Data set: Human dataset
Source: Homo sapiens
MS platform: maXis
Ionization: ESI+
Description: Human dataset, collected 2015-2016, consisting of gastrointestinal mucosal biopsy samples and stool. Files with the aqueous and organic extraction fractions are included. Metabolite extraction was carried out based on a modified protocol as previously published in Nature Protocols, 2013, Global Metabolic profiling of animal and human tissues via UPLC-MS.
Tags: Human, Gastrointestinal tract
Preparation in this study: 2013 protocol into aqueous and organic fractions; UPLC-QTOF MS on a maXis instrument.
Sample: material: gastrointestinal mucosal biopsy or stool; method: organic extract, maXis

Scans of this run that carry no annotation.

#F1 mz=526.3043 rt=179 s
abundant at m/z 133.087, 145.062, 177.113, 102.069, 199.072, 253.126, 124.081, 309.171, 144.077, 181.060, 233.072, 256.102, 313.043, 166.089.

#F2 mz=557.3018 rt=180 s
abundant at m/z 177.104, 133.081, 144.070, 166.084, 102.065, 146.088, 124.077, 188.096.
less abundant at m/z 555.277, 525.264, 199.118, 210.106, 349.173, 199.083.

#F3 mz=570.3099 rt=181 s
abundant at m/z 177.105, 133.081, 124.076, 166.083, 144.072, 102.064, 188.097.
less abundant at m/z 146.091, 393.193, 160.042, 221.129, 463.221, 134.082, 117.088.

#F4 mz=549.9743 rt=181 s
abundant at m/z 133.082, 177.105, 102.064, 188.094, 175.094, 155.093, 137.057, 221.128, 166.086.
less abundant at m/z 195.088, 251.116, 117.087, 146.089, 253.131.

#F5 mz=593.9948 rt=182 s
abundant at m/z 133.080, 177.104, 102.064, 343.149, 124.075, 146.087, 344.155.
less abundant at m/z 166.083, 144.069, 159.096, 111.067, 188.095, 309.153, 168.097.

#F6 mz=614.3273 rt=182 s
abundant at m/z 177.103, 133.079, 144.070, 124.075, 146.088, 166.081, 221.126, 319.098, 188.096, 437.220, 569.282, 102.064.
less abundant at m/z 305.140, 204.062.

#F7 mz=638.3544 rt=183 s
abundant at m/z 133.080, 177.104, 102.063, 124.075, 146.087, 144.071, 155.092.
less abundant at m/z 188.096, 166.082, 134.082, 175.088, 152.055, 221.127, 159.115.

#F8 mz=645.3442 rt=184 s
abundant at m/z 133.080, 177.105, 166.083, 144.071, 124.075, 188.100.
less abundant at m/z 221.129, 226.110, 102.064, 146.083, 155.094, 163.046, 161.110, 199.119.

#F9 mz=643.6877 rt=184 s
abundant at m/z 133.081, 177.104, 146.088, 124.076, 102.064, 168.100, 217.085, 144.072, 166.083, 244.151.
less abundant at m/z 391.172, 129.095, 255.103, 385.165.

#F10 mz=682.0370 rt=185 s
abundant at m/z 133.079, 177.101, 102.062, 124.074, 146.086, 155.090, 144.068, 134.083.
less abundant at m/z 210.104, 221.125, 188.091, 131.062, 265.146, 168.100.

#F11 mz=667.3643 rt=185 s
abundant at m/z 133.077, 102.062, 124.074, 177.102, 621.992, 111.070, 196.077.
less abundant at m/z 168.097, 199.114, 146.087, 178.097, 323.124, 273.997, 125.050.

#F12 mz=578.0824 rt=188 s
abundant at m/z 133.083, 102.066, 177.108, 124.078, 146.091.
less abundant at m/z 221.135, 144.072, 155.094, 166.084, 131.070, 188.098, 232.122, 168.101, 437.224.

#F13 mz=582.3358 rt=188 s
abundant at m/z 133.083, 177.108, 102.066, 124.078, 166.086, 155.093, 144.073, 221.134, 168.105, 146.090, 188.099.
less abundant at m/z 481.253, 525.274, 134.087.

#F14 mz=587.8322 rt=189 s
abundant at m/z 133.083, 124.078, 177.109, 102.066, 146.090, 155.094.
less abundant at m/z 144.075, 168.104, 134.087, 221.134, 199.122, 111.070, 265.159, 131.066.

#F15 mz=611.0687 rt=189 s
abundant at m/z 133.075, 102.059, 177.098, 124.071.
less abundant at m/z 144.066, 146.082, 178.101, 137.052, 166.075, 155.087, 134.078, 168.093, 131.059, 117.081.

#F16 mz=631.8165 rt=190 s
abundant at m/z 133.076, 177.097, 102.060, 124.070, 146.082, 144.065.
less abundant at m/z 166.076, 188.087, 155.087, 221.120, 232.108, 178.100, 134.079, 111.066.

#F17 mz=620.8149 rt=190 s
abundant at m/z 539.962, 477.950, 557.971, 475.954, 133.075, 393.939, 455.951.
less abundant at m/z 102.060, 415.938, 124.070, 540.964, 177.098, 413.942, 331.927.

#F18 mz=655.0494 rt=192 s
abundant at m/z 133.068, 177.087, 102.053, 124.063, 146.073, 155.078.
less abundant at m/z 221.106, 166.067, 144.057, 175.073, 168.083, 188.076, 199.097, 113.043.

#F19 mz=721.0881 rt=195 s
abundant at m/z 133.069, 124.065, 177.089, 102.055, 146.075.
less abundant at m/z 221.109, 144.058, 155.079, 166.068, 175.074, 131.053, 134.072, 178.092, 168.083.

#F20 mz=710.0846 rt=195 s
abundant at m/z 133.068, 102.055, 177.089, 146.075, 124.064.
less abundant at m/z 221.107, 155.080, 175.071, 144.058, 168.086, 131.053, 166.066, 134.072, 190.092.

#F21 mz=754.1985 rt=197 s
abundant at m/z 133.086, 177.112, 102.067, 124.080, 146.093.
less abundant at m/z 155.097, 144.076, 221.136, 166.088, 168.105, 134.088, 131.070, 175.095, 117.091.

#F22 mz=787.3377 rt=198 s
abundant at m/z 133.106, 177.138, 124.099, 102.083, 146.115, 155.121.
less abundant at m/z 168.131, 144.098, 221.170, 188.129, 166.113, 175.121, 117.108, 265.203.

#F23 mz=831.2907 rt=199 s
abundant at m/z 133.093, 177.121, 124.087, 102.073, 146.101.
less abundant at m/z 155.107, 166.097, 221.150, 168.116, 144.085, 131.077, 175.104, 199.135, 117.098.

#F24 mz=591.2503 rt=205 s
abundant at m/z 133.061, 177.080, 144.050, 102.049, 146.067, 124.059, 166.061, 160.017, 137.037, 188.070, 114.071, 155.071, 233.026.
less abundant at m/z 221.098.

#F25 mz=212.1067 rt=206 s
abundant at m/z 133.049, 188.998, 207.008, 145.015, 105.057.
less abundant at m/z 161.980, 190.003, 168.925, 208.012, 146.019, 103.042, 197.998, 119.001, 123.064.

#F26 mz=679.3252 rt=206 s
abundant at m/z 133.070, 177.091, 124.065, 102.056, 146.076, 144.060.
less abundant at m/z 221.112, 166.069, 155.080, 188.080, 168.086, 175.074, 131.052, 190.096.

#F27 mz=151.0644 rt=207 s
abundant at m/z 105.063, 91.048, 103.047, 107.078, 133.056.
less abundant at m/z 92.052, 106.066, 104.050.

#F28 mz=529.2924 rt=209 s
abundant at m/z 133.079, 102.061, 146.087, 177.103, 145.052, 174.063, 124.077, 168.096, 262.106, 481.236, 155.089, 131.063, 144.072, 145.011.

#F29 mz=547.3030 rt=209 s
abundant at m/z 133.079, 177.103, 102.063, 124.074, 146.086.
less abundant at m/z 117.084, 139.040, 218.081, 261.100, 111.067, 166.083, 196.073, 149.091, 221.126.

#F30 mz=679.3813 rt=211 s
abundant at m/z 133.080, 144.073, 177.104, 166.083, 146.089, 221.129, 102.063, 232.120, 254.131, 188.096, 210.109, 124.075, 622.007, 376.186.

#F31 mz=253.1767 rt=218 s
abundant at m/z 253.176.
less abundant at m/z 145.065, 125.997, 98.975, 91.057, 178.017, 134.072, 182.919, 167.087, 69.021, 95.086, 151.147, 183.032, 207.036.

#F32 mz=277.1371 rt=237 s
abundant at m/z 277.136, 201.039.
less abundant at m/z 219.052, 194.102, 190.977, 205.905, 101.948, 149.018, 173.092, 176.889, 127.109, 217.035, 105.066, 133.065.

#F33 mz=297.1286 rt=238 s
abundant at m/z 195.135, 133.063, 255.127, 242.043.
less abundant at m/z 139.072, 249.112, 125.093, 192.043, 285.135, 295.189, 151.147, 177.022, 196.134, 191.140.

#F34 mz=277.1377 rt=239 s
abundant at m/z 277.134.
less abundant at m/z 275.230, 165.146, 105.066, 171.030, 267.125, 101.949, 149.023, 171.128, 188.962, 221.107, 235.159, 155.057, 225.044.

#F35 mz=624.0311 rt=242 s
abundant at m/z 622.028.
less abundant at m/z 540.005, 477.987, 558.015.

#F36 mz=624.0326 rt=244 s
abundant at m/z 622.029.
less abundant at m/z 540.005, 477.987, 558.014.

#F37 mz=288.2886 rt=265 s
abundant at m/z 288.286, 197.081.
less abundant at m/z 166.097, 146.036, 136.089, 224.102, 109.105, 198.130, 257.925, 245.285, 144.933, 156.093, 97.992, 111.084.

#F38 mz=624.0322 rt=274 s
abundant at m/z 622.029.
less abundant at m/z 540.004, 477.989.
low abundance at m/z 393.969, 558.015.

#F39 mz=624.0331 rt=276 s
abundant at m/z 622.029.
less abundant at m/z 540.004, 477.989.

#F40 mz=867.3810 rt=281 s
abundant at m/z 437.191, 453.182, 438.190.
less abundant at m/z 454.182, 439.203, 624.125, 129.059, 463.052, 301.181, 593.541, 605.548, 132.999, 343.196, 442.676.

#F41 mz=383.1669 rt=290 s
abundant at m/z 175.015, 331.130.
less abundant at m/z 231.078, 275.069, 227.047.

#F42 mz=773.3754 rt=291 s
abundant at m/z 331.129, 387.192.
less abundant at m/z 388.194, 332.132, 175.014.
low abundance at m/z 275.066, 231.077.

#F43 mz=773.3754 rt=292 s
abundant at m/z 387.191, 331.129, 332.132.
less abundant at m/z 388.194, 175.014, 275.065, 231.076, 437.193, 184.074.
low abundance at m/z 386.267, 333.134.

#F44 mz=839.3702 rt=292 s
abundant at m/z 453.186, 454.189.
less abundant at m/z 437.191, 409.175.
low abundance at m/z 387.187.

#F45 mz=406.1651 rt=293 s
abundant at m/z 175.012, 331.131, 332.134, 176.023, 387.193, 275.067, 199.032, 231.082.
less abundant at m/z 161.007, 157.040, 132.093, 341.254, 93.058, 177.108.

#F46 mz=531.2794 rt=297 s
abundant at m/z 119.088.
less abundant at m/z 133.066, 263.130, 135.082, 120.091.

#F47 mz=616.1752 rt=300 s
abundant at m/z 616.175, 557.164.
less abundant at m/z 558.160, 614.180, 498.146.
low abundance at m/z 556.170, 139.007, 119.084, 437.189, 555.177, 389.929, 541.971, 413.133, 459.767.

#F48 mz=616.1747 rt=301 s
abundant at m/z 616.175, 557.161.
less abundant at m/z 558.162, 614.178, 559.161, 184.071.
low abundance at m/z 269.121, 453.159, 221.010, 174.034, 538.054, 244.098, 498.141, 500.162.

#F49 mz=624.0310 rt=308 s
abundant at m/z 622.028.
less abundant at m/z 540.005, 477.988.
low abundance at m/z 558.015, 393.970.

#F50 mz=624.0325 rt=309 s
abundant at m/z 622.029.
less abundant at m/z 540.004, 558.015.
low abundance at m/z 477.987.

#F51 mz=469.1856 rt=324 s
abundant at m/z 469.186.
less abundant at m/z 184.072, 185.014, 301.102, 303.933, 305.095, 275.211, 207.141, 345.239, 220.180, 118.997, 312.665, 166.067, 123.087.

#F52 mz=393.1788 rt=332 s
abundant at m/z 393.179.
less abundant at m/z 133.066, 192.982, 120.978, 184.075, 152.152, 107.086, 154.048, 231.083, 189.048, 172.950, 182.001, 155.004, 279.853.

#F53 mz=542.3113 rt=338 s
abundant at m/z 483.238, 184.069, 484.241, 104.106, 337.267.
less abundant at m/z 146.980, 542.312, 485.245, 337.191, 473.190.
low abundance at m/z 483.312, 105.107, 440.215, 240.094.

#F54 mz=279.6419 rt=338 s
abundant at m/z 184.070, 180.954, 136.929, 154.938, 162.944, 104.106, 210.966, 124.999, 112.990.
less abundant at m/z 163.013, 198.963, 118.919, 149.023, 192.954.

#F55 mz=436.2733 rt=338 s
abundant at m/z 264.266, 282.271, 265.269.
less abundant at m/z 112.989, 362.244, 184.070, 349.157, 367.175, 111.074, 228.981, 241.177, 353.188, 208.123, 418.261.

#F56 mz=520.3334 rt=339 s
abundant at m/z 184.072, 104.106.
less abundant at m/z 520.331, 124.998, 185.073.

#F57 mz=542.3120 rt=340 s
abundant at m/z 483.240, 104.105, 146.979, 484.243.
less abundant at m/z 337.267, 542.312, 184.070.
low abundance at m/z 485.244.

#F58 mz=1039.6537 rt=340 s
abundant at m/z 520.330, 521.333, 184.070.
less abundant at m/z 104.105, 1039.651, 502.319.

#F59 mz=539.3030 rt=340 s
abundant at m/z 483.238, 104.105, 146.979.
less abundant at m/z 337.266, 184.070, 484.241, 502.315, 337.199, 473.185.
low abundance at m/z 455.176, 240.093, 503.323.

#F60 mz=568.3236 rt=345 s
abundant at m/z 184.069, 104.104.
less abundant at m/z 568.322, 185.070, 124.997.
